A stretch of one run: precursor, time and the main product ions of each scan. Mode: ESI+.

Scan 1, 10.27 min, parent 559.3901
80.947|7;104.010|9;124.086|16;146.913|9;147.009|9;148.007|7;155.044|10;170.029|11;176.998|9;226.950|8;235.964|9;348.011|7;418.965|9;457.421|9;492.984|8;515.320|14;556.366|13;556.431|8;556.863|13;557.459|9;557.520|11;559.382|100

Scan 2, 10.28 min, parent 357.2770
95.085|60;97.061|35;115.964|32;159.117|45;161.116|38;161.135|58;175.098|40;189.129|43;191.032|50;205.126|35;212.146|52;213.166|37;215.183|53;247.176|42;289.039|50;295.216|40;295.245|33;318.998|62;340.267|35;355.243|98;355.289|100;355.396|37

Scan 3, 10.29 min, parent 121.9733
121.965|100

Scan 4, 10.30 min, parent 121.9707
105.069|100

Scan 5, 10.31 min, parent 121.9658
121.071|8;121.902|6;121.966|100;122.069|17;122.101|12

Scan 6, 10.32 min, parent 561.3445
90.976|8;125.128|8;126.064|9;174.950|9;190.018|14;226.943|8;258.127|9;262.987|9;335.983|7;354.986|10;370.153|8;400.247|12;479.323|13;493.041|7;500.789|8;516.348|8;543.400|8;558.456|11;559.151|12;559.382|100;559.523|77;561.339|57

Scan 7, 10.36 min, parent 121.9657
107.075|3;121.966|100

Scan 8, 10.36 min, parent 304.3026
90.977|11;91.055|56;101.072|8;147.013|6;155.964|8;167.083|8;169.047|14;170.027|20;171.992|8;190.016|12;210.045|9;212.246|22;256.933|6;258.006|9;302.299|11;304.300|100

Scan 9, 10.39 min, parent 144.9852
121.966|100;131.961|19;144.982|32

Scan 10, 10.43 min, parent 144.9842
121.966|100;131.960|15;144.982|27

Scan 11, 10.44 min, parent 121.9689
82.063|6;107.060|7;121.966|100

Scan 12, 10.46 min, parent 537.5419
101.070|19;155.963|10;158.963|10;186.005|11;212.037|10;239.980|9;243.114|10;272.128|9;281.295|26;282.279|100;283.287|24;285.292|9;299.299|14;299.986|13;300.992|8;353.041|16;381.789|9;434.078|10;479.330|40;535.323|10;535.553|13;537.536|37

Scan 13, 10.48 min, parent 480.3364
106.951|23;124.939|93;170.026|20;226.947|31;238.991|37;243.085|27;245.902|21;254.052|28;255.275|33;271.260|25;281.056|27;295.893|22;311.138|100;311.970|22;335.001|21;342.968|25;410.038|21;410.297|21;415.014|25;439.324|21;463.188|27;477.238|30

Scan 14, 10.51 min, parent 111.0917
84.078|6;106.003|6;111.092|100

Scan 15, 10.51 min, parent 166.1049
107.056|4;124.088|100;125.073|15;125.105|4;148.087|9;149.081|4

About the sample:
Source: Homo sapiens
Instrument: maXis impact HD
Material: stool (fecal swab)
Extract: 90% ethanol-water
Method: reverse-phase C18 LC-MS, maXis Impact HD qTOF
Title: American Gut Phase 1 - Metabolomics
